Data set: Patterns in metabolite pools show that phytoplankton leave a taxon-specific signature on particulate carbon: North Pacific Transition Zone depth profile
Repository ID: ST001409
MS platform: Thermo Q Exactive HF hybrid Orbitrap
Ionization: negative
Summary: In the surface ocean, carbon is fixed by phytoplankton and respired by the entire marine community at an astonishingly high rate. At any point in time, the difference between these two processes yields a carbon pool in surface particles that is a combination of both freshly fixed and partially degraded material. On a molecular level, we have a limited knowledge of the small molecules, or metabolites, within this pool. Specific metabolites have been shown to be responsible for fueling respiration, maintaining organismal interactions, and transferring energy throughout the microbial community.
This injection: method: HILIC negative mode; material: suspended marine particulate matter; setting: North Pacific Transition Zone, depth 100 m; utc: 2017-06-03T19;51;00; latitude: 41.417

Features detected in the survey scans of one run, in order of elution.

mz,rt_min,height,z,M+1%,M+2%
385.731,5.21,8.9e4,-,-,-
316.740,5.22,4.3e5,-,-,-
130.930,5.22,3.6e5,-,-,-
318.738,5.22,2.4e5,-,-,-
395.702,5.22,2.3e5,-,-,-
188.905,5.22,2.1e5,-,-,-
137.940,5.22,1.5e5,-,-,-
438.808,5.24,3.2e5,-,-,-
362.715,5.24,1.4e5,-,-,-
360.716,5.25,2.2e5,-,-,-
355.099,5.25,1.5e5,-,-,-
224.803,5.28,1.7e5,-,-,-
60.957,5.31,3.6e5,-,-,-
227.202,5.31,1.3e5,-,-,-
61.998,5.33,2.0e5,-,-,-
61.027,5.34,2.6e5,-,-,-
435.805,5.34,1.5e5,-,-,-
151.039,5.34,1.4e5,-,-,-
98.024,5.34,1.3e5,-,-,-
101.023,5.36,1.4e5,-,-,-
251.032,5.36,1.3e5,-,-,-
248.894,5.37,2.4e5,-,-,-
61.036,5.39,3.9e5,-,-,-
273.077,5.40,2.1e5,-,-,-
146.965,5.42,4.7e5,-,-,-
250.892,5.42,1.1e5,-,-,-
61.003,5.44,4.1e5,-,-,-
107.035,5.45,3.9e5,-,-,-
61.027,5.45,3.7e5,-,-,-
132.056,5.45,2.2e5,-,-,-
124.051,5.45,1.8e5,-,-,-
60.979,5.47,2.1e5,-,-,-
160.911,5.48,1.7e5,-,-,-
213.073,5.48,1.2e5,-,-,-
61.010,5.50,2.3e5,-,-,-
98.024,5.51,1.2e5,-,-,-
79.956,5.51,1.0e5,-,-,-
72.992,5.53,2.0e5,-,-,-
80.011,5.54,1.6e5,-,-,-
167.054,5.54,1.3e5,-,-,-
338.910,5.54,9.9e4,-,-,-
115.075,5.56,4.2e5,-,-,-
132.929,5.56,1.1e5,-,-,-
91.039,5.57,3.1e5,-,-,-
60.957,5.60,3.4e5,-,-,-
60.974,5.65,2.2e5,-,-,-
123.055,5.65,2.0e5,-,-,-
180.090,5.65,1.6e5,-,-,-
61.037,5.65,1.5e5,-,-,-
61.027,5.67,3.3e5,-,-,-
144.975,5.67,8.9e4,-,-,-
61.002,5.68,4.5e5,-,-,-
156.066,5.68,8.2e4,-,-,-
60.979,5.70,2.6e5,-,-,-
102.055,5.70,1.2e5,-,-,-
115.939,5.70,1.1e5,-,-,-
178.081,5.71,1.7e5,-,-,-
91.029,5.73,3.2e5,-,-,-
171.066,5.73,1.7e5,-,-,-
151.039,5.73,9.3e4,-,-,-
132.867,5.73,8.6e4,-,-,-
125.899,5.74,2.5e5,-,-,-
227.567,5.74,2.5e5,-,-,-
355.099,5.74,1.2e5,-,-,-
180.094,5.76,3.8e5,-,-,-
226.055,5.76,1.2e5,-,-,-
138.019,5.80,1.2e5,-,-,-
135.097,5.82,2.0e5,-,-,-
61.011,5.82,1.6e5,-,-,-
88.003,5.82,1.1e5,-,-,-
215.074,5.82,9.6e4,-,-,-
137.940,5.83,1.5e5,-,-,-
101.023,5.86,1.5e5,-,-,-
216.830,5.86,1.4e5,-,-,-
180.090,5.88,2.5e5,-,-,-
199.170,5.88,1.0e5,-,-,-
130.930,5.90,1.1e5,-,-,-
82.029,5.93,1.9e5,-,-,-
157.015,5.93,1.4e5,-,-,-
157.050,5.94,2.1e5,-,-,-
390.176,5.94,1.6e5,-,-,-
129.055,5.94,1.4e5,-,-,-
61.027,5.96,3.8e5,-,-,-
60.974,5.96,1.9e5,-,-,-
112.985,5.96,1.1e5,-,-,-
100.039,5.96,7.9e4,-,-,-
173.045,5.96,7.6e4,-,-,-
60.979,5.97,2.5e5,-,-,-
256.237,6.00,2.1e5,-,-,-
104.042,6.00,1.2e5,-,-,-
130.930,6.05,1.9e5,-,-,-
226.054,6.05,1.1e5,-,-,-
72.992,6.06,1.6e5,-,-,-
138.019,6.06,1.2e5,-,-,-
120.056,6.09,1.2e5,-,-,-
238.109,6.11,1.9e5,-,-,-
102.055,6.11,1.1e5,-,-,-
227.202,6.12,1.6e5,-,-,-
158.911,6.14,1.6e5,-,-,-
151.039,6.14,1.1e5,-,-,-
115.939,6.14,1.0e5,-,-,-
91.029,6.15,2.3e5,-,-,-
81.045,6.15,1.8e5,-,-,-
148.051,6.15,9.3e4,-,-,-
60.980,6.17,2.3e5,-,-,-
129.055,6.17,1.1e5,-,-,-
215.074,6.17,1.0e5,-,-,-
61.004,6.18,2.4e5,-,-,-
86.024,6.18,1.8e5,-,-,-
82.029,6.18,1.6e5,-,-,-
61.027,6.21,3.5e5,-,-,-
250.037,6.21,1.9e5,-,-,-
238.128,6.21,1.2e5,-,-,-
104.042,6.21,1.2e5,-,-,-
154.087,6.23,1.3e5,-,-,-
61.006,6.24,1.8e5,-,-,-
109.040,6.27,4.8e5,-,-,-
145.051,6.27,1.9e5,-,-,-
76.969,6.27,1.8e5,-,-,-
227.570,6.29,2.2e5,-,-,-
226.054,6.29,1.3e5,-,-,-
80.011,6.31,1.5e5,-,-,-
421.169,6.32,1.3e5,-,-,-
562.875,6.34,1.3e5,-,-,-
199.170,6.34,1.1e5,-,-,-
138.019,6.37,1.3e5,-,-,-
214.081,6.37,8.5e4,-,-,-
91.029,6.41,3.1e5,-,-,-
81.045,6.41,1.6e5,-,-,-
227.566,6.43,2.3e5,-,-,-
61.004,6.43,2.0e5,-,-,-
158.008,6.44,8.5e4,-,-,-
80.011,6.46,1.4e5,-,-,-
143.034,6.47,2.1e5,-,-,-
154.087,6.47,1.3e5,-,-,-
241.996,6.47,1.1e5,-,-,-
227.202,6.49,1.3e5,-,-,-
213.073,6.49,1.3e5,-,-,-
107.933,6.50,1.6e5,-,-,-
102.055,6.50,1.4e5,-,-,-
157.015,6.50,1.3e5,-,-,-
216.830,6.50,8.1e4,-,-,-
123.055,6.52,2.2e5,-,-,-
61.003,6.53,2.8e5,-,-,-
421.170,6.53,1.1e5,-,-,-
143.071,6.53,1.0e5,-,-,-
72.992,6.55,1.4e5,-,-,-
144.975,6.55,1.0e5,-,-,-
60.957,6.59,3.6e5,-,-,-
103.998,6.61,1.1e5,-,-,-
101.035,6.62,2.3e5,-,-,-
60.974,6.62,1.8e5,-,-,-
101.023,6.64,1.6e5,-,-,-
60.979,6.65,1.6e5,-,-,-
80.011,6.65,1.5e5,-,-,-
216.830,6.65,8.8e4,-,-,-
61.027,6.67,3.8e5,-,-,-
214.081,6.67,9.2e4,-,-,-
92.024,6.68,3.0e5,-,-,-
112.985,6.68,1.4e5,-,-,-
158.911,6.70,1.4e5,-,-,-
137.940,6.71,1.2e5,-,-,-
119.034,6.76,7.6e4,-,-,-
86.024,6.79,1.9e5,-,-,-
110.035,6.79,1.3e5,-,-,-
171.066,6.79,1.2e5,-,-,-
61.009,6.80,1.7e5,-,-,-
102.055,6.82,1.3e5,-,-,-
60.975,6.84,2.0e5,-,-,-
88.003,6.85,1.5e5,-,-,-
154.087,6.85,1.3e5,-,-,-
148.051,6.85,1.2e5,-,-,-
328.906,6.85,1.1e5,-,-,-
145.051,6.87,2.6e5,-,-,-
250.037,6.87,1.8e5,-,-,-
167.053,6.87,1.2e5,-,-,-
120.056,6.87,1.1e5,-,-,-
272.019,6.88,1.3e5,-,-,-
129.055,6.88,1.1e5,-,-,-
61.009,6.93,1.9e5,-,-,-
135.029,6.94,1.4e5,-,-,-
103.998,6.94,1.1e5,-,-,-
60.957,6.96,4.0e5,-,-,-
284.268,6.96,1.2e5,-,-,-
130.087,7.00,1.5e5,-,-,-
226.054,7.02,1.4e5,-,-,-
112.985,7.03,1.2e5,-,-,-
216.831,7.05,1.2e5,-,-,-
137.940,7.08,1.4e5,-,-,-
98.024,7.08,1.1e5,-,-,-
61.027,7.09,3.7e5,-,-,-
227.202,7.11,9.8e4,-,-,-
562.874,7.11,8.8e4,-,-,-
61.027,7.12,3.7e5,-,-,-
96.976,7.12,1.1e5,-,-,-
158.911,7.12,1.0e5,-,-,-
61.005,7.14,1.9e5,-,-,-
61.037,7.14,1.7e5,-,-,-
130.930,7.14,9.8e4,-,-,-
227.566,7.15,2.1e5,-,-,-
